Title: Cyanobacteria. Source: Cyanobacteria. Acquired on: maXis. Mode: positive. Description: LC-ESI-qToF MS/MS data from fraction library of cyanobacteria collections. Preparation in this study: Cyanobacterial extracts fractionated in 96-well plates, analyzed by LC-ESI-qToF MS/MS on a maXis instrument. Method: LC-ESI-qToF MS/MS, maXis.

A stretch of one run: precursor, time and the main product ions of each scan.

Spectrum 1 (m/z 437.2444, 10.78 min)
91.054/430
153.105/548
186.227/473
209.115/462
214.261/440
215.255/451
226.948/666
230.978/526
233.911/515
299.005/559
300.969/515
307.178/451
315.158/483
320.868/591
321.145/483
351.219/709
369.273/634
371.172/709
432.690/505
435.356/999
435.388/440
435.438/473

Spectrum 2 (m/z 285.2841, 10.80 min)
103.071/49
111.079/119
121.098/50
139.116/67
145.124/56
157.122/50
167.139/57
185.983/66
187.169/54
203.015/53
212.877/53
218.928/61
237.220/61
238.212/60
257.248/999
258.252/222
262.033/58
275.254/222
276.252/69
283.181/54
283.269/56
285.280/263

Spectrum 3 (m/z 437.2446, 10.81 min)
88.948/489
149.015/510
149.098/393
179.113/468
184.887/287
213.124/851
232.979/383
252.875/425
270.879/553
315.161/999
332.328/383
335.178/393
337.122/425
349.206/595
371.172/744
374.119/510
385.135/383
417.193/393
418.261/340
435.271/425
435.326/425
435.439/383

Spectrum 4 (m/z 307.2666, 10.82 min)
149.022/26
156.091/27
238.144/23
245.118/24
249.187/23
258.822/26
267.015/32
268.092/20
272.879/23
283.175/30
291.202/20
305.159/999
305.239/21
305.308/33

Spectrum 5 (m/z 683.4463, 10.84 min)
57.083/628
109.096/657
118.041/913
132.988/671
143.108/642
249.052/685
253.112/842
263.128/870
275.160/642
324.150/699
356.195/999
362.920/685
379.905/657
422.201/756
441.229/728
447.913/699
619.445/685
648.234/671
678.458/771
681.425/985
681.474/913
681.528/742

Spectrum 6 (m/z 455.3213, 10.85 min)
140.150/295
175.018/377
225.071/289
226.249/314
227.169/308
283.335/283
295.269/308
301.271/276
305.173/371
316.168/434
317.921/283
363.288/276
371.168/352
388.835/276
412.224/289
413.267/999
421.346/283
424.275/270
452.353/295
452.479/320
452.517/276
453.474/427

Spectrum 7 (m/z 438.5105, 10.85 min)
125.108/666
155.038/505
187.107/666
214.254/517
218.933/574
300.961/540
316.150/528
316.175/597
327.654/826
354.173/517
371.159/861
371.199/666
371.283/999
372.153/471
380.361/540
397.220/505
419.840/482
424.316/471
424.812/723
435.233/620
436.051/459
436.242/494

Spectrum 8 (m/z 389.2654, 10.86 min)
167.041/235
185.887/205
224.129/220
231.198/255
245.154/220
296.175/220
305.179/270
323.962/210
325.073/270
341.209/220
343.126/230
345.174/220
347.169/230
359.218/350
374.235/999
375.234/360
376.244/220
377.241/265
386.219/220
387.171/320
387.207/350
387.236/380

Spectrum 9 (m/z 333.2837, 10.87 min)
129.988/759
158.962/333
198.013/379
254.962/324
260.147/379
265.956/324
268.994/389
269.151/361
280.689/528
331.069/333
331.097/999
331.218/898

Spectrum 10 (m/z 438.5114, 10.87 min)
193.040/421
194.119/445
214.248/469
235.031/686
240.239/493
242.279/854
259.083/421
273.151/493
299.041/493
301.917/445
309.293/457
310.281/529
315.167/469
316.178/421
371.154/999
372.162/469
399.197/457
430.303/578
435.087/469

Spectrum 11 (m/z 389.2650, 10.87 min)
165.131/465
178.976/356
221.066/376
240.239/405
251.121/455
253.003/415
253.079/524
276.157/376
287.138/485
300.964/386
303.100/435
317.786/425
321.203/514
333.208/405
347.195/425
359.208/999
360.283/395
371.229/415
373.859/366
374.241/752
375.226/366
387.187/860

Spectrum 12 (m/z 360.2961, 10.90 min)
118.071/49
132.083/56
138.057/90
141.943/49
146.059/54
158.963/95
174.092/96
178.083/56
191.110/49
192.102/120
199.995/47
206.121/47
226.950/175
234.156/91
279.241/48
332.224/53
332.258/226
333.261/158
334.263/72
342.211/63
358.232/103
360.291/999

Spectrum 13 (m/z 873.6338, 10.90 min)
226.950/510
265.960/127
315.153/197
430.918/182
438.500/111
441.296/999
442.298/240
443.306/143
455.315/858
456.321/225
457.291/154
464.898/131
473.336/108
533.247/186
535.305/149
592.268/119
593.269/151
594.275/188
634.854/121
634.919/108
870.565/113
871.570/133

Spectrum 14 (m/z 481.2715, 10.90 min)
133.112/64
173.086/64
228.274/73
230.096/68
231.955/59
243.951/68
256.264/61
276.188/62
277.101/65
368.292/68
391.378/58
405.222/62
413.207/82
433.281/59
439.317/71
441.298/999
441.423/61
442.294/257
443.296/58
447.395/58
478.329/83
478.488/59

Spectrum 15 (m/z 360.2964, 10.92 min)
107.078/125
108.047/132
133.082/109
138.051/251
146.103/123
149.076/125
150.061/413
158.963/614
160.075/112
163.060/114
164.069/128
174.122/116
178.087/244
206.130/116
226.953/773
290.215/114
318.214/112
332.260/999
332.331/141
333.264/292
355.351/130
358.224/164

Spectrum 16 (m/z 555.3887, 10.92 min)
149.100/32
158.960/32
226.226/34
235.128/122
251.179/32
256.261/35
263.163/999
264.164/162
265.165/50
305.288/36
319.223/115
333.962/34
420.911/33
442.402/41
465.549/34
469.291/40
552.367/48
552.507/33
552.762/32
553.364/37
553.409/36
555.388/67

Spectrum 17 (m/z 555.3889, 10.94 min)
125.115/50
150.125/54
187.000/56
194.126/55
222.160/50
235.130/681
236.138/191
259.125/54
263.163/999
264.053/54
264.165/207
282.333/58
292.248/81
303.945/54
319.221/111
320.234/65
321.238/172
346.334/51
485.281/64
494.443/61
552.358/164
553.635/54

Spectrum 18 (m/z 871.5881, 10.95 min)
226.953/276
227.107/113
265.902/112
315.146/124
337.140/142
409.223/100
438.504/270
439.507/110
441.300/999
442.303/227
455.314/930
456.324/349
457.275/100
533.255/204
534.253/180
592.272/182
593.268/359
594.282/151
868.620/117
869.461/100
869.608/124
869.755/120

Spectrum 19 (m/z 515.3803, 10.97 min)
123.043/92
173.091/115
193.084/226
194.087/148
205.132/104
226.950/228
279.241/100
319.223/92
378.821/89
415.320/498
416.316/155
417.324/122
419.243/139
429.332/257
430.342/154
473.107/157
477.302/111
478.316/92
483.356/117
512.351/192
512.396/115
515.376/999

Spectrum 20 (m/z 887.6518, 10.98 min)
226.952/66
256.966/77
266.035/67
270.987/78
283.139/73
285.127/68
315.165/110
362.930/91
387.172/75
430.927/66
455.313/999
456.315/427
457.263/77
457.320/88
466.359/67
471.303/66
583.886/71
591.255/85
752.825/68
884.487/66
884.753/66
885.620/103

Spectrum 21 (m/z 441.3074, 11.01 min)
160.012/20
163.115/19
174.145/19
175.956/19
207.962/23
214.254/19
231.093/23
240.906/20
243.283/26
276.112/20
304.974/21
315.153/21
316.112/25
341.184/20
371.172/39
372.238/21
438.318/28
438.502/999
439.131/35
439.232/32
439.309/38
439.505/778

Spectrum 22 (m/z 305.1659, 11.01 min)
135.116/886
138.092/773
149.029/811
170.050/716
204.226/697
221.875/999
264.132/660
267.125/942
303.109/566
303.170/811

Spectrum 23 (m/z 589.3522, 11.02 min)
123.098/78
137.061/70
157.084/74
163.117/70
165.146/70
173.094/67
235.129/635
236.134/112
263.161/999
264.161/204
265.175/70
281.266/69
319.225/124
320.229/97
321.240/95
359.231/70
421.168/101
455.316/178
585.466/69
586.409/104
587.441/84
587.542/73

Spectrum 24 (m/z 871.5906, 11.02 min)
158.959/175
203.000/123
226.949/199
351.214/130
438.502/929
440.508/121
441.296/999
442.300/204
455.315/972
456.229/136
456.316/485
457.328/117
466.230/119
533.252/284
540.833/127
554.900/117
566.877/138
592.264/370
593.275/773
594.274/479
597.463/117
869.571/218

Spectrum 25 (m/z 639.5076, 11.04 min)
185.893/99
201.088/95
211.052/94
226.944/203
236.214/90
277.131/92
283.265/283
284.274/113
289.172/95
305.252/92
331.189/129
393.262/104
413.259/94
469.362/115
470.374/999
471.377/550
472.381/120
504.945/124
557.381/95
636.436/147
637.440/150
637.501/127

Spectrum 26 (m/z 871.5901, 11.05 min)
158.964/124
226.956/189
243.947/101
319.189/106
372.185/101
438.500/607
439.505/133
441.295/999
442.304/310
443.303/184
453.326/124
455.313/601
456.314/421
533.257/202
534.258/112
535.257/112
566.881/122
592.268/164
593.281/349
594.280/331
812.644/108
869.564/117

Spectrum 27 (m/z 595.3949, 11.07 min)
151.135/298
158.965/617
185.898/240
222.161/351
226.950/635
238.147/355
263.168/315
272.131/258
319.226/697
320.231/484
321.234/284
333.227/262
374.220/333
396.296/271
456.322/453
492.550/373
493.558/351
506.359/253
527.301/258
538.301/999
539.302/475
593.323/324

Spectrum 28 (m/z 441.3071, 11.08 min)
117.070/19
214.257/17
249.150/17
270.312/17
270.977/22
315.157/23
335.306/18
371.157/19
377.266/16
383.233/17
391.093/16
399.244/17
406.206/17
425.261/19
438.239/36
438.417/24
438.501/999
438.817/21
439.239/16
439.251/30
439.358/30
439.505/736

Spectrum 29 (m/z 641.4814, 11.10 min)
113.848/97
171.114/103
179.034/95
213.183/103
219.103/103
221.103/105
226.951/95
235.135/99
247.057/113
247.160/101
259.162/101
283.257/153
318.144/109
363.237/97
434.293/107
455.313/107
470.372/133
485.785/105
540.363/113
604.461/109
612.282/109
639.400/999

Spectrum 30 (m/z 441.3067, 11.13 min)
148.055/22
217.098/27
230.099/18
270.305/21
299.369/20
307.914/27
315.153/39
316.169/29
316.268/21
330.886/24
345.915/23
371.161/80
372.167/32
373.253/22
411.915/20
419.455/26
438.243/30
438.503/999
439.209/38
439.236/18
439.507/834
439.797/22

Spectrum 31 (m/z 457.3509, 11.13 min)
120.969/42
145.102/47
155.153/43
158.970/53
162.126/51
175.020/43
183.056/49
233.092/192
282.235/40
341.311/85
342.323/96
345.218/130
346.219/71
371.315/51
380.992/41
397.876/44
417.266/42
454.501/90
454.835/46
455.315/999
455.400/69
455.495/59

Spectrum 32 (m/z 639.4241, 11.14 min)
185.119/306
192.061/374
214.162/400
217.127/343
227.962/374
255.243/325
259.134/874
260.138/350
272.173/312
283.266/924
286.058/318
287.141/362
298.242/318
300.979/312
301.179/325
303.216/337
337.140/624
425.343/318
508.332/318
636.636/350
637.352/456
637.459/999

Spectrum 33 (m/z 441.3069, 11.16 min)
170.970/26
203.911/26
211.026/30
226.957/31
232.086/34
257.297/29
276.963/29
281.247/27
307.143/31
315.161/45
329.166/26
394.182/34
399.245/30
426.899/29
430.520/27
437.251/28
438.250/62
438.504/999
439.237/55
439.281/43
439.323/37
439.507/796

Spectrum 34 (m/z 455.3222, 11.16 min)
120.969/604
141.132/435
147.117/544
158.168/495
175.018/524
197.156/415
229.026/534
233.096/791
301.079/722
320.854/485
331.309/515
337.165/415
341.318/999
345.217/713
377.377/455
389.194/455
413.171/455
413.268/425
444.711/435
453.205/485
453.243/425
453.289/623

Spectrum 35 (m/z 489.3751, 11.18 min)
125.029/535
141.167/356
157.086/312
162.993/503
163.112/541
164.110/356
189.171/306
205.054/318
270.986/325
308.242/586
309.256/407
315.196/318
324.332/312
379.784/331
425.362/318
427.379/465
454.484/452
471.360/853
486.285/847
486.362/471
486.504/401
487.351/999

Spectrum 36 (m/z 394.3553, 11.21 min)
61.930/146
133.090/200
134.096/999
135.100/332
158.967/193
172.121/214
235.093/200
235.126/203
241.038/161
251.171/314
309.246/225
316.919/157
319.187/193
322.255/557
323.258/282
324.264/157
331.294/218
332.175/171
351.278/164
357.138/153
391.154/153
392.166/175

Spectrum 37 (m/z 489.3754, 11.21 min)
125.032/425
158.957/378
217.109/315
240.276/354
252.257/354
265.969/322
307.242/582
309.262/810
352.906/346
353.904/315
394.442/433
395.241/433
417.326/362
447.333/338
453.275/315
457.376/346
485.791/378
486.285/393
486.395/354
487.338/999
487.430/315
487.502/740

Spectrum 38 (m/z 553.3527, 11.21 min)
201.159/45
209.024/130
227.964/55
235.132/70
253.046/46
255.293/47
257.150/47
261.150/47
283.057/61
320.229/45
441.213/86
442.208/109
482.264/56
487.117/45
492.539/54
497.279/999
498.276/302
499.284/98
506.587/47
550.630/229
551.366/754
551.623/202

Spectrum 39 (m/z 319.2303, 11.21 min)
128.063/517
136.077/631
139.135/597
155.086/493
160.088/436
160.118/505
163.153/528
180.091/471
199.169/517
232.978/448
261.137/528
261.993/551
269.867/413
279.231/540
317.117/884
317.201/999
317.242/562

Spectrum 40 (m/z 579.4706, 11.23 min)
150.126/296
153.056/403
226.953/383
234.159/999
235.129/440
251.157/313
364.178/374
365.272/444
381.313/271
407.322/259
421.327/251
435.370/333
441.298/345
463.378/317
470.326/333
475.307/473
492.555/329
520.365/572
561.467/506
576.381/366
577.404/580
577.443/666

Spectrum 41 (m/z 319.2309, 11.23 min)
107.962/353
136.073/344
160.133/327
182.013/344
184.889/250
188.130/327
231.093/448
236.159/422
275.197/353
316.225/301
317.125/792
317.202/999
317.230/327
317.287/362

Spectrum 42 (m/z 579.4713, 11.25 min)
158.964/109
190.138/111
192.108/123
220.148/161
221.109/111
226.948/159
234.158/260
235.131/999
236.138/176
251.163/138
263.157/105
292.237/127
365.263/293
379.911/120
441.300/114
463.372/260
505.387/547
533.396/126
561.445/364
575.404/119
577.388/314
577.436/266

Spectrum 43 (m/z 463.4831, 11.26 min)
107.962/391
143.994/365
158.964/356
197.052/330
214.112/452
226.956/417
267.255/999
293.089/347
305.186/565
313.098/382
341.257/347
393.207/695
420.383/321
428.358/347
447.281/408
460.341/504
460.397/391
460.470/356
461.239/330
461.314/365
461.347/356
461.427/408

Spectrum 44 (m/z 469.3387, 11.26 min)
107.085/290
132.988/301
172.118/999
173.127/319
175.017/242
197.975/248
200.952/337
202.102/260
226.952/295
245.114/248
264.925/266
265.960/242
268.030/313
384.259/248
398.991/242
425.304/313
427.247/331
427.288/242
439.268/313
466.321/355
466.824/556
467.756/290

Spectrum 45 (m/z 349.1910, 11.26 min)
160.130/149
218.173/112
244.199/121
246.864/124
265.184/128
305.148/115
329.244/106
333.303/143
347.127/149
347.172/206
347.218/246
347.253/999

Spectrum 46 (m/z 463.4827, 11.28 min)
119.070/338
149.027/355
158.967/834
182.086/372
189.078/338
214.094/347
226.954/669
267.254/999
275.167/438
276.175/421
305.141/338
347.867/330
393.220/396
395.304/372
399.202/338
407.203/372
421.175/388
422.119/421
447.454/338
449.400/421
460.787/355
461.292/338

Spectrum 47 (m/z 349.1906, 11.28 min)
140.110/445
156.135/453
210.096/361
224.800/302
235.078/319
244.230/428
281.907/386
282.074/294
291.192/311
312.321/344
332.186/353
347.147/512
347.210/538
347.259/999
347.356/462

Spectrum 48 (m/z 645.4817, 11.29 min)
107.075/263
118.076/277
123.094/254
263.125/268
405.279/294
463.335/281
473.094/250
505.394/580
516.374/294
517.389/290
558.409/357
559.400/611
579.462/999
580.460/879
600.416/366
600.448/495
601.429/410
627.469/410
642.455/370
643.367/330
643.480/410
643.562/357

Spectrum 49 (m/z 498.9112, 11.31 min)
157.110/82
158.994/254
161.153/80
182.936/79
198.153/94
226.995/999
228.002/123
271.192/90
289.265/82
295.991/84
315.947/90
316.219/80
362.992/135
365.030/94
366.038/88
433.009/97
454.415/101
455.225/90
455.400/271
459.030/97
495.666/135
498.915/92

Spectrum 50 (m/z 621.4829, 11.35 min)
130.163/369
155.034/234
159.118/234
197.035/261
235.129/999
291.190/342
388.228/231
407.274/776
408.280/607
463.347/261
479.363/234
505.382/273
519.366/261
538.382/465
547.395/330
548.402/450
554.428/238
603.455/342
618.496/365
619.396/342
619.433/327
619.467/722

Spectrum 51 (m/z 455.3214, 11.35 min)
152.093/612
166.130/582
168.102/880
184.902/955
184.988/642
188.998/671
192.181/821
229.809/642
268.307/656
297.142/821
319.222/731
330.137/686
361.187/597
375.323/776
413.409/746
415.353/552
428.993/552
441.297/746
452.518/821
453.235/999
453.325/686
453.531/970

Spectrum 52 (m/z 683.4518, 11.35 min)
99.082/479
139.081/470
207.102/462
213.016/512
235.138/588
272.261/470
275.156/571
283.999/537
287.129/512
311.298/588
359.219/512
382.293/462
463.884/453
494.380/445
597.340/537
613.345/462
636.454/512
680.489/999
680.536/554
681.421/730
681.465/949
681.547/487

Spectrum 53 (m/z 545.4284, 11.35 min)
129.988/69
131.166/66
147.121/70
175.113/72
176.114/104
191.104/120
205.020/74
205.114/124
212.067/86
231.136/96
245.156/90
273.147/999
274.150/219
290.184/70
313.192/65
315.196/113
316.196/118
344.234/90
441.197/74
481.255/69
508.309/70
543.391/87

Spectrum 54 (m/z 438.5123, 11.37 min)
129.988/678
135.007/803
172.117/731
197.203/839
214.252/803
218.918/785
233.087/785
235.975/785
242.288/785
262.183/785
265.969/999
270.308/803
301.009/856
302.994/713
315.165/696
324.902/731
360.065/625
367.895/660
371.161/839
372.953/981
421.339/946
436.147/928

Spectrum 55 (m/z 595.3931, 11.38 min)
125.135/480
133.104/471
185.882/480
226.946/653
254.243/538
254.284/538
267.236/480
294.931/576
304.256/509
324.948/480
389.382/500
495.575/586
525.279/672
525.291/519
525.309/951
554.437/509
563.335/557
565.358/538
579.513/586
591.461/538
592.395/730
593.413/999

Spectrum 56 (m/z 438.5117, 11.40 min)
133.098/548
158.964/426
205.205/500
226.971/548
227.157/694
270.314/536
290.238/463
291.276/463
301.216/475
315.150/512
331.167/609
343.675/463
351.222/463
371.155/999
373.169/451
395.355/475
398.367/451
425.349/560
435.743/548
436.267/536
436.387/585
436.782/768

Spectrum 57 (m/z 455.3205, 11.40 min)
136.068/424
146.004/474
177.084/414
192.085/646
217.097/494
250.230/454
288.140/393
315.159/393
338.125/393
352.110/414
371.169/424
381.293/444
385.215/444
388.849/424
409.345/454
413.262/999
414.283/424
436.504/474
452.516/827
452.758/484
453.230/393
453.783/444

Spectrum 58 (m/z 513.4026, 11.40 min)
116.058/129
136.116/141
161.101/122
166.091/117
175.175/141
226.951/344
235.093/999
236.096/270
243.942/251
282.314/154
305.116/129
441.418/156
467.394/127
469.333/244
470.325/283
472.803/124
473.103/149
510.344/185
510.558/185
510.840/202
511.358/175
511.562/212

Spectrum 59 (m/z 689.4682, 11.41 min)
198.059/110
211.058/256
225.075/115
267.122/75
268.124/87
289.138/77
301.213/111
313.172/72
361.235/131
366.229/88
407.267/137
477.369/92
547.407/80
548.395/75
603.456/83
621.470/999
622.473/378
623.474/121
624.497/72
643.450/84
644.469/189
686.435/104

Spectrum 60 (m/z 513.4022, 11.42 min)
116.050/75
226.956/69
231.785/69
235.095/999
236.097/173
242.932/71
243.940/113
249.073/72
271.139/69
279.201/69
377.182/77
388.349/78
415.337/87
447.184/77
467.442/78
469.325/202
471.107/98
472.113/99
473.095/99
510.345/90
510.561/107
511.366/119
